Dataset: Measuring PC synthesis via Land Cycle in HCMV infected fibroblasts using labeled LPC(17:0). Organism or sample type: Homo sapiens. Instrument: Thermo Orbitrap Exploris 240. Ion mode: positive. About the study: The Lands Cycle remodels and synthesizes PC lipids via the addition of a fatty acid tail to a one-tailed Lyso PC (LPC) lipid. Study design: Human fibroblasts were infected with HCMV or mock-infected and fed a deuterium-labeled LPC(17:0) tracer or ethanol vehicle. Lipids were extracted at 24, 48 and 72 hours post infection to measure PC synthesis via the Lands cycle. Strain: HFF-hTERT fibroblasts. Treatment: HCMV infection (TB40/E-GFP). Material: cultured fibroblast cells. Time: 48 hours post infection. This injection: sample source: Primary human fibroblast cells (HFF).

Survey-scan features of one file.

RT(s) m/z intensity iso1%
401 591.459 1.2e5 -
401 419.262 1.1e5 -
401 752.577 1.0e5 -
401 775.570 9.7e4 -
401 837.498 9.1e4 -
401 788.520 8.5e4 -
401 1460.860 8.2e4 -
401 453.225 7.8e4 -
401 295.190 7.1e4 -
401 1438.879 6.9e4 -
401 492.427 6.3e4 -
401 882.481 5.9e4 -
402 341.305 8.1e4 -
402 815.599 5.9e4 -
403 750.564 5.2e5 -
403 341.018 2.8e5 -
403 373.044 2.2e5 -
403 886.624 1.9e5 -
403 447.347 1.7e5 -
403 834.528 1.6e5 -
403 809.575 1.2e5 -
403 225.043 8.7e4 -
403 223.064 7.7e4 -
403 733.546 6.7e5 -
403 1235.797 5.8e5 72
403 964.684 4.0e5 68
403 715.574 3.9e5 -
403 638.656 3.6e5 -
403 808.512 2.6e5 -
403 760.585 2.3e5 -
403 568.363 2.1e5 -
403 772.518 2.1e5 -
403 864.640 2.0e5 60
403 828.610 1.8e5 -
403 671.602 1.8e5 -
404 766.561 6.1e5 -
404 632.529 4.8e5 -
404 665.530 4.3e5 -
404 1257.782 2.5e5 67
404 676.491 2.5e5 -
404 893.596 1.6e5 -
405 933.546 5.0e5 68
405 816.542 4.0e5 -
405 398.335 2.2e5 -
405 395.226 1.2e5 -
405 787.527 6.6e5 -
405 828.544 4.1e5 -
405 762.504 3.8e5 41
405 855.515 3.2e5 74
405 826.535 2.7e5 -
405 651.535 2.2e5 -
406 1076.842 4.5e5 129
406 723.049 4.2e5 -
406 714.563 3.0e5 89
406 771.619 2.3e5 -
406 764.533 4.1e5 -
406 743.587 3.8e5 -
406 757.042 3.7e5 -
406 861.533 2.8e5 -
406 759.549 2.5e5 -
406 371.265 2.4e5 -
406 1176.819 2.4e5 -
406 1614.118 2.3e5 -
406 699.256 1.6e5 -
407 988.685 5.3e5 49
407 1179.826 3.8e5 106
407 1168.832 3.0e5 109
408 829.044 4.3e5 -
408 814.543 2.3e5 -
408 1052.710 4.4e5 -
408 636.496 3.9e5 -
408 1074.693 3.7e5 -
409 801.692 3.5e5 79
409 520.508 2.7e5 -
409 856.514 2.1e5 -
409 371.307 1.7e5 -
410 341.269 3.7e5 -
410 690.543 6.4e5 -
410 785.513 6.3e5 38
410 601.523 5.3e5 -
410 727.038 4.4e5 48
410 832.241 2.7e5 59
410 564.431 2.1e5 -
411 792.553 6.5e5 -
411 1283.796 4.1e5 98
411 897.545 4.1e5 57
411 873.546 2.9e5 -
411 868.591 2.5e5 -
411 423.214 2.1e5 -
411 466.259 1.8e5 -
411 809.513 1.5e5 -
411 870.524 1.2e5 -
412 802.536 6.6e5 57
412 935.562 6.4e5 55
412 702.507 3.2e5 -
412 624.236 2.8e5 -
412 447.347 2.6e5 -
412 526.316 1.1e5 -
412 532.447 5.9e5 -
412 766.596 5.4e5 46
412 691.547 4.5e5 -
412 664.491 4.0e5 -
412 918.607 3.3e5 -
412 653.550 3.1e5 -
412 548.467 2.9e5 -
412 913.577 2.8e5 -
412 854.569 2.7e5 -
412 404.207 2.7e5 -
412 729.023 2.4e5 -
412 820.509 2.2e5 -
412 750.507 1.8e5 -
412 790.490 1.7e5 -
412 800.580 1.7e5 -
412 617.545 1.3e5 -
413 441.225 4.0e5 -
413 760.488 3.8e5 51
413 744.494 2.9e5 -
413 437.273 2.3e5 -
413 551.371 2.1e5 -
413 864.495 2.0e5 -
413 688.491 1.8e5 -
413 562.410 1.2e5 -
413 806.492 3.8e5 40
413 804.611 2.8e5 -
413 381.167 1.5e5 -
415 568.363 2.3e5 -
415 532.470 4.7e5 -
415 611.608 2.9e5 -
415 726.506 2.6e5 -
415 832.508 2.3e5 -
415 933.544 2.0e5 -
416 1249.816 4.9e5 99
416 668.618 4.6e5 -
416 1271.798 3.1e5 -
416 747.561 3.0e5 -
416 676.528 2.7e5 -
416 563.428 2.0e5 -
416 759.563 4.6e5 -
416 834.524 4.1e5 -
416 751.572 3.8e5 -
416 798.563 1.8e5 -
417 830.570 5.1e5 -
417 813.499 3.2e5 -
417 502.352 2.1e5 -
418 693.613 4.2e5 -
418 740.548 2.1e5 -
418 771.513 4.5e5 -
418 716.558 4.4e5 73
418 818.570 3.9e5 82
418 698.255 3.8e5 -
418 1437.136 3.4e5 -
418 520.363 2.9e5 -
419 613.514 6.1e5 -
419 741.053 5.4e5 89
419 549.488 4.7e5 -
419 368.389 4.2e5 -
419 1422.055 3.6e5 -
419 786.502 3.5e5 -
419 790.551 3.0e5 -
419 715.509 2.7e5 -
420 792.610 4.6e5 -
420 817.510 3.7e5 -
420 1120.811 5.5e5 -
420 761.588 4.1e5 -
420 812.496 3.7e5 -
420 607.434 3.6e5 -
420 884.493 2.7e5 -
420 395.226 2.3e5 -
421 839.514 6.4e5 62
421 816.505 4.4e5 -
421 612.183 3.3e5 -
422 624.235 3.8e5 -
423 1441.897 3.2e5 -
423 860.539 2.4e5 -
424 757.053 2.7e5 -
425 1490.115 6.8e5 120
425 677.583 5.6e5 -
425 536.164 2.0e5 -
425 704.557 5.5e5 -
426 739.507 6.3e5 -
426 404.207 5.0e5 -
426 575.503 3.7e5 -
426 466.259 3.6e5 -
426 625.237 2.1e5 -
427 1259.796 5.9e5 102
427 512.504 5.4e5 -
428 418.259 5.2e5 -
428 484.269 4.5e5 -
428 209.117 4.3e5 -
428 655.565 4.4e5 -
430 800.579 5.3e5 -
430 1516.132 4.5e5 132
430 1289.827 4.1e5 -
430 843.631 4.0e5 -
430 441.225 3.3e5 -
430 915.592 3.3e5 -
430 788.616 3.2e5 -
430 802.559 3.0e5 -
430 802.607 3.3e5 -
430 796.526 3.1e5 -
